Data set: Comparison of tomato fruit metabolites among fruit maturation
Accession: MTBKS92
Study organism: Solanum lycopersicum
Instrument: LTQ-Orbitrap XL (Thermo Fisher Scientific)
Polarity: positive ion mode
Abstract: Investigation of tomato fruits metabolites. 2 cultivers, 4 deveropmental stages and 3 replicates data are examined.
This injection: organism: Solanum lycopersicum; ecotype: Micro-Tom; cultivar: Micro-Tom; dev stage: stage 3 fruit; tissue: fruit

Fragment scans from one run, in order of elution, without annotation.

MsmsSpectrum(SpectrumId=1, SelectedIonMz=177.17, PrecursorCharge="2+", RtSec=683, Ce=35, Mz=np.array([168.33, 169.01, 176.79, 177.45]), RelativeIntensity=np.array([0.005, 0.006, 1.000, 0.073]))

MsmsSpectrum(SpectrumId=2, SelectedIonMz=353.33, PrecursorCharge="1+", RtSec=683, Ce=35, Mz=np.array([334.91, 353.04]), RelativeIntensity=np.array([0.005, 1.000]))

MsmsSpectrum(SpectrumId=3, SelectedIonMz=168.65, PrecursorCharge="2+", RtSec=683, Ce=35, Mz=np.array([168.42]), RelativeIntensity=np.array([1.000]))

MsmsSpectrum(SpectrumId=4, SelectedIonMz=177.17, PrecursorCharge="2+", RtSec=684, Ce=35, Mz=np.array([168.44, 176.92, 202.96]), RelativeIntensity=np.array([0.090, 1.000, 0.011]))

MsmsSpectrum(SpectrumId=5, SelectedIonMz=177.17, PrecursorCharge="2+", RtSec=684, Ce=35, Mz=np.array([168.35, 176.88, 177.52]), RelativeIntensity=np.array([0.008, 1.000, 0.029]))

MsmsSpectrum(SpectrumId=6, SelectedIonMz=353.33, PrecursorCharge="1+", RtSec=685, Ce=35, Mz=np.array([336.08, 353.03]), RelativeIntensity=np.array([0.005, 1.000]))

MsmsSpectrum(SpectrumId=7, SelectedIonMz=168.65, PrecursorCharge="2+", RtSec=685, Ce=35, Mz=np.array([168.43]), RelativeIntensity=np.array([1.000]))

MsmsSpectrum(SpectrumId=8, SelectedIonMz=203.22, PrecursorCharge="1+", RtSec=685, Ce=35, Mz=np.array([202.90]), RelativeIntensity=np.array([1.000]))

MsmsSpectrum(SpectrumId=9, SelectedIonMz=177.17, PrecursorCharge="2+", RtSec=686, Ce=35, Mz=np.array([168.62, 176.86]), RelativeIntensity=np.array([0.011, 1.000]))

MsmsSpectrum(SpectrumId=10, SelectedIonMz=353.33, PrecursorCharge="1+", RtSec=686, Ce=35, Mz=np.array([336.10, 353.03]), RelativeIntensity=np.array([0.007, 1.000]))

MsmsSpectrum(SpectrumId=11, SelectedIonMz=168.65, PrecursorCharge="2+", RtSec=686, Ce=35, Mz=np.array([168.41]), RelativeIntensity=np.array([1.000]))

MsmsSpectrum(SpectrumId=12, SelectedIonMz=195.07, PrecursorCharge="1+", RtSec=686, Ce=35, Mz=np.array([150.90, 176.80, 194.74]), RelativeIntensity=np.array([0.001, 0.010, 1.000]))
